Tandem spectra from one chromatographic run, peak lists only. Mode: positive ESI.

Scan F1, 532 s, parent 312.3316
{88.078, 5}, {105.036, 11}, {149.062, 52}, {150.067, 4}, {310.316, 3}, {312.331, 100}

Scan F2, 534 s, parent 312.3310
{105.036, 24}, {116.974, 14}, {118.967, 9}, {135.083, 17}, {139.992, 8}, {141.983, 7}, {149.062, 100}, {150.065, 5}, {175.114, 5}, {189.170, 5}, {273.195, 5}, {273.224, 5}, {312.328, 63}

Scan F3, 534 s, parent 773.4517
{337.106, 27}, {338.116, 3}, {459.240, 4}, {459.329, 100}, {460.335, 41}, {461.332, 6}, {770.576, 4}, {771.510, 5}

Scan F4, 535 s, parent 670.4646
{169.015, 5}, {197.013, 8}, {337.106, 4}, {407.207, 4}, {505.354, 3}, {667.083, 4}, {667.412, 12}, {667.512, 10}, {668.430, 7}, {668.513, 6}, {668.940, 3}, {670.463, 100}

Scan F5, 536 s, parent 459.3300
{95.089, 2}, {123.118, 4}, {139.077, 2}, {149.057, 2}, {161.135, 2}, {175.150, 3}, {221.157, 2}, {275.280, 2}, {411.367, 6}, {412.370, 4}, {439.365, 12}, {440.362, 2}, {457.323, 6}, {459.329, 100}

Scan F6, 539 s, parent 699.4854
{81.033, 1}, {175.135, 1}, {186.128, 1}, {337.108, 1}, {349.192, 1}, {389.256, 1}, {447.298, 1}, {505.340, 1}, {563.386, 1}, {679.473, 1}, {696.469, 2}, {697.478, 2}, {699.486, 100}

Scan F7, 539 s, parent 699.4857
{117.093, 2}, {175.137, 2}, {313.204, 1}, {331.218, 1}, {337.108, 1}, {349.190, 1}, {389.249, 1}, {447.305, 1}, {505.339, 1}, {563.380, 1}, {621.429, 1}, {696.467, 1}, {697.478, 1}, {699.485, 100}

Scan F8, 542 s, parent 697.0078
{186.127, 19}, {331.219, 26}, {337.116, 20}, {349.188, 20}, {384.330, 46}, {389.258, 29}, {447.300, 27}, {505.348, 26}, {563.380, 22}, {621.430, 23}, {679.476, 25}, {693.467, 95}, {694.473, 100}, {695.468, 57}

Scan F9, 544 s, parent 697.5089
{131.089, 5}, {175.136, 5}, {355.307, 12}, {384.331, 100}, {385.335, 14}, {401.359, 64}, {402.355, 7}, {447.298, 6}, {448.299, 5}, {665.607, 43}, {666.607, 17}, {694.475, 10}, {695.459, 5}, {695.507, 9}

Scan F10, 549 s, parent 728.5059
{157.128, 1}, {233.175, 2}, {389.252, 3}, {447.302, 2}, {563.391, 2}, {724.976, 5}, {725.422, 2}, {725.504, 25}, {725.837, 25}, {725.986, 2}, {726.171, 25}, {726.500, 8}, {726.842, 4}, {728.505, 100}

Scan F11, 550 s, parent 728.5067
{117.093, 1}, {233.177, 1}, {389.253, 1}, {447.299, 1}, {679.456, 1}, {724.983, 2}, {725.413, 1}, {725.503, 13}, {725.837, 16}, {725.978, 1}, {726.172, 9}, {726.513, 4}, {726.837, 2}, {728.505, 100}

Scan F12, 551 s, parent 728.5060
{117.093, 1}, {175.137, 1}, {389.256, 1}, {447.295, 1}, {505.335, 1}, {563.378, 1}, {621.419, 2}, {724.978, 1}, {725.503, 8}, {725.840, 12}, {726.172, 8}, {726.510, 4}, {726.841, 1}, {728.506, 100}

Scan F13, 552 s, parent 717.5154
{115.077, 25}, {117.092, 72}, {157.106, 26}, {175.135, 39}, {186.127, 35}, {233.182, 29}, {313.202, 49}, {389.255, 66}, {447.299, 100}, {505.338, 60}, {506.345, 24}, {563.383, 49}, {621.426, 51}, {679.459, 41}

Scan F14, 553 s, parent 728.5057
{175.135, 1}, {337.105, 2}, {389.240, 1}, {447.297, 2}, {505.341, 1}, {563.380, 1}, {621.429, 1}, {725.508, 9}, {725.838, 12}, {725.957, 1}, {726.174, 8}, {726.507, 3}, {726.851, 1}, {728.505, 100}

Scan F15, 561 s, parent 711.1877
{108.086, 62}, {117.093, 23}, {137.112, 17}, {166.128, 19}, {175.134, 42}, {195.152, 24}, {233.175, 17}, {365.140, 100}, {366.142, 90}, {447.299, 24}, {563.382, 31}, {707.495, 19}, {708.499, 17}, {709.424, 30}

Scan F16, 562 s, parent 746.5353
{115.077, 28}, {117.093, 54}, {175.135, 48}, {186.127, 27}, {233.178, 26}, {331.213, 35}, {389.256, 100}, {447.297, 74}, {505.340, 70}, {506.340, 26}, {563.385, 46}, {621.425, 43}, {679.466, 35}, {737.508, 42}

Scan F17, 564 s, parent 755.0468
{117.092, 95}, {157.106, 41}, {175.134, 36}, {186.129, 36}, {331.206, 36}, {337.110, 37}, {389.246, 38}, {447.300, 58}, {505.345, 100}, {506.342, 35}, {563.377, 75}, {621.433, 51}, {679.474, 58}, {751.529, 28}

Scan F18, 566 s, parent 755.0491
{117.093, 59}, {157.103, 35}, {175.131, 30}, {186.128, 60}, {389.256, 78}, {445.244, 30}, {447.297, 100}, {505.339, 47}, {563.381, 50}, {564.392, 42}, {621.423, 32}, {679.463, 46}, {737.515, 33}, {751.523, 30}

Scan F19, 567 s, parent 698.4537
{115.077, 4}, {282.282, 4}, {384.338, 7}, {401.356, 4}, {675.450, 6}, {675.945, 6}, {680.656, 4}, {698.458, 100}

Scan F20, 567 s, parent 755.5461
{117.091, 44}, {157.103, 39}, {175.136, 46}, {233.172, 55}, {337.103, 49}, {389.256, 37}, {445.280, 44}, {447.300, 100}, {505.343, 57}, {563.381, 59}, {621.424, 39}, {679.472, 34}, {737.502, 37}, {753.546, 45}

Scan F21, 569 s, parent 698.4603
{337.110, 4}, {365.134, 4}, {384.333, 7}, {675.453, 8}, {695.512, 4}, {698.456, 100}

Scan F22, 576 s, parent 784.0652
{99.083, 50}, {117.091, 43}, {157.108, 59}, {175.136, 87}, {337.105, 60}, {389.256, 66}, {447.302, 99}, {448.298, 53}, {505.340, 82}, {563.389, 68}, {621.425, 100}, {679.463, 71}, {725.503, 49}, {725.853, 61}

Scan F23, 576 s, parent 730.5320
{87.046, 5}, {117.092, 8}, {157.122, 8}, {166.130, 5}, {175.135, 9}, {563.377, 5}, {621.418, 4}, {704.480, 6}, {704.976, 9}, {727.480, 100}, {727.984, 88}, {728.483, 47}, {728.982, 16}

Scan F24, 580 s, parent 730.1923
{108.087, 15}, {115.077, 9}, {117.092, 16}, {137.107, 7}, {157.124, 11}, {175.133, 16}, {233.178, 13}, {389.258, 8}, {447.300, 9}, {505.351, 10}, {704.468, 9}, {727.482, 100}, {727.979, 85}, {728.484, 48}

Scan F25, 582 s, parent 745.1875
{337.108, 9}, {467.314, 5}, {505.340, 6}, {525.350, 7}, {679.466, 5}, {745.183, 100}

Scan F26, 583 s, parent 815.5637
{117.093, 2}, {175.133, 2}, {337.110, 3}, {389.254, 2}, {447.294, 2}, {505.345, 2}, {621.427, 2}, {815.569, 100}

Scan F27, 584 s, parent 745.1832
{467.309, 4}, {661.443, 5}, {745.184, 100}

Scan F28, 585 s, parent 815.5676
{186.127, 1}, {244.168, 1}, {337.108, 3}, {389.256, 1}, {447.299, 2}, {448.306, 1}, {505.346, 1}, {563.384, 1}, {621.432, 1}, {679.461, 2}, {680.475, 1}, {737.502, 1}, {795.548, 1}, {815.567, 100}

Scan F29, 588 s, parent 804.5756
{115.076, 42}, {117.093, 100}, {157.105, 44}, {175.134, 51}, {186.125, 39}, {233.176, 34}, {389.256, 90}, {447.298, 95}, {505.341, 92}, {563.382, 81}, {621.427, 61}, {679.467, 59}, {737.511, 53}, {795.547, 36}

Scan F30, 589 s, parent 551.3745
{249.065, 10}, {307.105, 6}, {423.190, 6}, {551.373, 100}

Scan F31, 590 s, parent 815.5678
{117.094, 1}, {157.108, 1}, {186.125, 1}, {215.150, 1}, {233.177, 1}, {337.109, 1}, {389.256, 1}, {447.302, 1}, {505.342, 1}, {563.375, 1}, {621.433, 1}, {795.559, 1}, {813.558, 1}, {815.569, 100}

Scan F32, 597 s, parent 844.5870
{157.105, 1}, {337.109, 2}, {447.298, 2}, {563.394, 1}, {844.589, 100}

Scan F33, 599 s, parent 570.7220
{174.073, 3}, {203.092, 4}, {232.115, 3}, {247.048, 3}, {249.068, 3}, {251.057, 2}, {307.110, 4}, {481.222, 2}, {570.720, 100}

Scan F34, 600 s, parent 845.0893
{117.093, 1}, {157.122, 1}, {186.122, 1}, {215.147, 1}, {313.200, 1}, {389.252, 1}, {390.259, 1}, {445.280, 1}, {447.291, 1}, {505.338, 2}, {563.387, 1}, {622.428, 1}, {843.579, 8}, {845.087, 100}

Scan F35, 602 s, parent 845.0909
{186.125, 3}, {233.178, 1}, {337.110, 2}, {389.254, 2}, {447.292, 2}, {505.333, 1}, {563.383, 2}, {622.426, 1}, {679.459, 1}, {795.551, 1}, {843.574, 10}, {845.090, 100}

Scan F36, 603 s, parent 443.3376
{441.319, 4}, {443.339, 100}

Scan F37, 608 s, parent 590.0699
{174.074, 4}, {590.068, 100}

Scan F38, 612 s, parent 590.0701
{99.083, 1}, {155.082, 1}, {174.070, 3}, {175.141, 1}, {203.096, 2}, {232.118, 2}, {233.108, 1}, {249.063, 2}, {261.136, 1}, {290.155, 1}, {539.280, 1}, {563.379, 2}, {590.069, 100}

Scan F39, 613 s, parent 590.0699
{174.072, 1}, {175.068, 2}, {203.092, 3}, {204.092, 2}, {232.117, 3}, {249.065, 1}, {261.137, 2}, {262.137, 1}, {307.105, 1}, {447.289, 1}, {539.273, 1}, {563.377, 2}, {587.557, 1}, {590.068, 100}

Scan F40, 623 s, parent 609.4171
{155.074, 1}, {157.104, 1}, {174.072, 3}, {175.073, 2}, {203.094, 4}, {204.088, 1}, {209.034, 2}, {232.118, 3}, {249.064, 2}, {261.137, 1}, {380.243, 1}, {467.319, 1}, {563.385, 1}, {609.416, 100}

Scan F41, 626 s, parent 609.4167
{155.078, 1}, {174.077, 2}, {203.094, 2}, {209.031, 1}, {232.120, 2}, {249.068, 2}, {251.060, 1}, {389.258, 1}, {438.281, 1}, {447.298, 2}, {481.234, 1}, {505.335, 2}, {563.380, 1}, {609.416, 100}

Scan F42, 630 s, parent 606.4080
{157.122, 60}, {174.073, 64}, {203.095, 58}, {204.091, 52}, {232.120, 73}, {233.113, 88}, {380.247, 59}, {389.255, 79}, {410.272, 56}, {438.294, 56}, {438.786, 57}, {447.303, 100}, {496.834, 59}, {505.340, 52}

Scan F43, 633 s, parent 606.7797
{87.046, 78}, {115.077, 93}, {117.094, 100}, {157.122, 82}, {438.288, 81}, {603.407, 85}

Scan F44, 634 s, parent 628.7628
{99.084, 2}, {174.074, 2}, {232.117, 2}, {249.063, 2}, {261.139, 2}, {286.884, 2}, {380.246, 2}, {447.300, 2}, {496.337, 2}, {505.335, 2}, {563.382, 3}, {628.763, 100}

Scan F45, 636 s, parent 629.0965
{155.079, 1}, {174.074, 1}, {232.117, 1}, {261.135, 1}, {286.884, 2}, {307.112, 1}, {409.268, 1}, {438.297, 2}, {447.293, 1}, {467.803, 1}, {505.337, 1}, {563.394, 1}, {626.044, 1}, {629.098, 100}

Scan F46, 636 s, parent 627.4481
{117.091, 6}, {174.075, 9}, {203.094, 6}, {204.093, 5}, {389.255, 10}, {438.291, 8}, {447.289, 4}, {496.328, 5}, {505.333, 6}, {542.011, 12}, {623.025, 5}, {624.037, 100}, {624.386, 6}, {625.040, 17}

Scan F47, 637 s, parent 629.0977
{157.103, 1}, {174.072, 2}, {204.093, 1}, {365.148, 1}, {389.252, 2}, {409.269, 1}, {438.288, 1}, {447.300, 1}, {467.312, 1}, {496.341, 1}, {505.336, 1}, {563.382, 1}, {621.416, 2}, {629.097, 100}

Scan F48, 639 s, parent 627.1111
{174.072, 7}, {203.094, 9}, {232.115, 11}, {233.113, 6}, {389.253, 10}, {438.290, 8}, {447.293, 16}, {505.346, 7}, {563.373, 6}, {621.423, 8}, {623.037, 8}, {624.036, 100}, {624.387, 6}, {625.042, 17}

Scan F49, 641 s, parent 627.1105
{174.076, 8}, {203.094, 9}, {232.115, 6}, {261.135, 8}, {389.260, 8}, {409.267, 10}, {438.290, 7}, {447.292, 7}, {505.337, 8}, {542.017, 10}, {621.424, 6}, {623.033, 11}, {624.037, 100}, {625.035, 12}

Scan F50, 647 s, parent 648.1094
{117.090, 2}, {204.093, 3}, {337.107, 48}, {338.109, 7}, {447.299, 3}, {563.383, 3}, {648.110, 100}

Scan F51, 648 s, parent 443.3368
{389.173, 8}, {441.327, 8}, {443.337, 100}

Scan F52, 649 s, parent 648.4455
{117.093, 2}, {174.073, 2}, {204.090, 1}, {337.107, 20}, {338.106, 6}, {380.248, 2}, {389.260, 2}, {438.286, 2}, {447.296, 2}, {467.317, 3}, {496.829, 1}, {505.335, 1}, {563.378, 1}, {648.444, 100}

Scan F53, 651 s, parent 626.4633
{117.093, 3}, {541.011, 11}, {559.020, 5}, {623.036, 100}, {624.037, 25}

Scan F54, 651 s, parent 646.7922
{117.092, 28}, {174.073, 42}, {203.092, 20}, {232.115, 35}, {233.175, 20}, {331.208, 18}, {337.107, 100}, {380.243, 25}, {389.256, 23}, {438.288, 40}, {447.298, 29}, {505.328, 24}, {563.379, 24}, {621.424, 35}

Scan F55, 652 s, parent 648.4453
{117.093, 1}, {174.076, 1}, {337.105, 9}, {338.112, 2}, {389.257, 2}, {409.274, 1}, {438.290, 3}, {447.294, 3}, {467.315, 2}, {496.334, 1}, {505.335, 2}, {563.378, 2}, {621.421, 1}, {648.444, 100}

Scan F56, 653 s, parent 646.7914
{174.072, 30}, {186.127, 28}, {203.092, 39}, {232.113, 35}, {261.135, 29}, {337.106, 100}, {380.250, 36}, {389.254, 49}, {409.271, 44}, {447.290, 61}, {467.319, 36}, {496.337, 53}, {505.335, 28}, {563.384, 32}

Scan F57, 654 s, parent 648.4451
{117.092, 2}, {175.133, 1}, {337.107, 8}, {380.248, 1}, {389.257, 2}, {409.270, 2}, {438.292, 2}, {447.297, 3}, {467.315, 2}, {505.334, 1}, {563.387, 2}, {621.424, 2}, {622.422, 1}, {648.444, 100}

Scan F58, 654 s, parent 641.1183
{117.092, 32}, {351.227, 33}, {380.245, 54}, {389.254, 55}, {409.270, 92}, {438.292, 100}, {438.794, 38}, {447.295, 56}, {467.312, 85}, {496.330, 55}, {496.837, 31}, {505.338, 36}, {525.352, 27}, {563.378, 27}

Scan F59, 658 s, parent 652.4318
{249.066, 3}, {337.106, 57}, {338.111, 12}, {365.149, 3}, {505.339, 5}, {621.422, 6}, {648.113, 3}, {648.444, 14}, {648.779, 96}, {649.116, 100}, {649.447, 41}, {649.780, 13}, {650.117, 7}

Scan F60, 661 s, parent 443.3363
{179.074, 4}, {399.238, 5}, {441.320, 7}, {443.337, 100}

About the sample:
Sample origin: Homo sapiens
Mass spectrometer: maXis
Study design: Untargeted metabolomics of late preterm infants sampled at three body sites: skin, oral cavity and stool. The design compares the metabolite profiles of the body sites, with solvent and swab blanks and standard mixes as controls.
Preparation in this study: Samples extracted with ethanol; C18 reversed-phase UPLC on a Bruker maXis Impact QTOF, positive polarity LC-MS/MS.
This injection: method: C18 RP-UPLC maXis Impact positive mode; material: skin swab; clinical group: healthy late preterm infant
Tags: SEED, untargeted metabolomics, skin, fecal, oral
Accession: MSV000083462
